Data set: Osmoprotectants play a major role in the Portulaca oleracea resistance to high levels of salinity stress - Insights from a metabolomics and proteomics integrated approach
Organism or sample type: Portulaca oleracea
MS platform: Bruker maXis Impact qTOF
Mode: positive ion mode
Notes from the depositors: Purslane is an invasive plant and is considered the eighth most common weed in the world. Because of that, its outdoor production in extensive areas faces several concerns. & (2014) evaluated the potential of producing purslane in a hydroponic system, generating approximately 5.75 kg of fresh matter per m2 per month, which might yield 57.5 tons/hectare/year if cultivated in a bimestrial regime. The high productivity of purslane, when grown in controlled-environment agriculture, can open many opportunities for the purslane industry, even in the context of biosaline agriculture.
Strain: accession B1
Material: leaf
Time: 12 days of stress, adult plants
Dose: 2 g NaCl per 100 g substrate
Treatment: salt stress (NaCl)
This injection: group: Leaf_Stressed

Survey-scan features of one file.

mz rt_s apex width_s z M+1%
100.1 46 1.4e4 6 - -
79.0 46 1.1e4 5 - -
82.0 46 1.1e4 5 - -
244.0 46 1.1e4 4 - -
92.0 46 9.8e3 5 - -
89.5 46 9.1e3 5 - -
268.9 46 7.5e3 4 - -
333.0 46 6.7e3 4 - -
446.9 46 5.8e3 4 - -
175.1 46 4.8e3 2 - -
584.9 46 4.0e3 4 - -
101.0 46 3.8e3 5 - -
97.0 47 3.7e4 6 - -
207.1 47 3.3e4 5 1 20
83.5 47 3.3e3 6 - -
98.0 47 6.0e3 3 - -
142.0 48 3.6e3 3 - -
322.9 49 8.5e3 2 - -
236.9 49 6.3e3 2 - -
320.9 50 1.9e4 3 1 21
404.8 50 4.9e3 3 - -
472.8 50 4.0e3 2 - -
490.8 50 3.3e3 2 - -
488.8 50 6.0e3 2 - -
358.8 50 6.4e3 2 - -
276.9 50 5.1e3 3 - -
694.7 50 4.9e3 2 - -
510.8 50 4.5e3 2 - -
426.8 50 4.4e3 2 - -
290.8 51 9.6e4 2 1 5
122.9 51 5.0e4 2 - -
206.9 51 3.8e4 2 - -
292.8 51 2.9e4 3 - -
274.9 51 2.5e4 2 - -
458.8 51 2.4e4 2 1 7
542.7 51 2.3e4 2 1 11
526.8 51 1.6e4 2 - -
442.8 51 1.4e4 2 - -
544.7 51 1.2e4 2 - -
460.8 51 1.0e4 2 - -
374.8 51 7.8e3 2 - -
528.8 51 7.7e3 2 - -
610.7 51 5.4e3 2 - -
444.8 51 5.2e3 3 - -
294.8 51 5.0e3 2 - -
626.7 51 4.2e3 2 - -
710.7 51 3.9e3 2 - -
156.0 51 3.8e3 4 - -
778.6 51 3.7e3 2 - -
794.6 51 3.5e3 2 - -
546.7 51 3.4e3 2 - -
208.9 51 8.1e3 3 - -
124.9 51 6.4e3 3 - -
189.2 52 3.5e3 1 - -
286.1 54 4.6e3 3 - -
219.0 54 6.9e3 2 - -
304.1 55 7.5e3 4 - -
181.1 55 5.1e3 3 - -
88.0 55 9.8e3 2 - -
184.1 56 1.9e4 3 - -
134.0 56 1.9e4 3 - -
116.0 56 5.0e3 3 - -
104.1 56 4.3e4 3 1 7
335.1 56 1.9e4 3 1 15
261.0 56 4.9e3 2 - -
99.0 57 4.4e4 3 - -
147.1 57 7.0e3 3 - -
141.1 58 3.5e3 1 - -
258.1 59 5.2e3 3 - -
148.1 59 6.9e4 3 1 6
130.0 59 3.3e4 3 1 7
102.1 59 1.4e4 3 1 13
342.1 59 4.0e3 3 - -
84.0 60 1.4e4 3 - -
177.1 60 1.3e4 3 - -
338.0 60 8.9e3 4 1 15
293.1 60 7.7e3 3 - -
442.1 60 7.2e3 3 - -
141.1 60 7.0e3 4 - -
113.0 60 5.6e3 2 - -
159.1 60 3.4e3 4 - -
195.1 61 1.1e5 3 1 6
109.0 61 3.4e4 4 1 10
127.0 61 1.7e4 4 1 10
81.0 61 1.2e4 3 - -
212.1 61 1.0e4 5 - -
217.1 61 5.6e3 5 - -
163.1 61 9.8e3 5 - -
193.0 61 7.8e3 3 - -
85.0 61 4.1e3 4 - -
458.0 61 4.1e3 3 - -
145.0 62 1.4e4 3 - -
247.1 62 5.2e3 3 - -
180.1 62 3.4e3 5 - -
224.1 64 6.5e3 8 - -
193.1 66 4.3e3 3 - -
116.1 67 1.3e4 3 - -
138.1 68 4.9e4 3 1 7
242.1 69 3.8e3 5 - -
189.0 70 1.1e4 9 - -
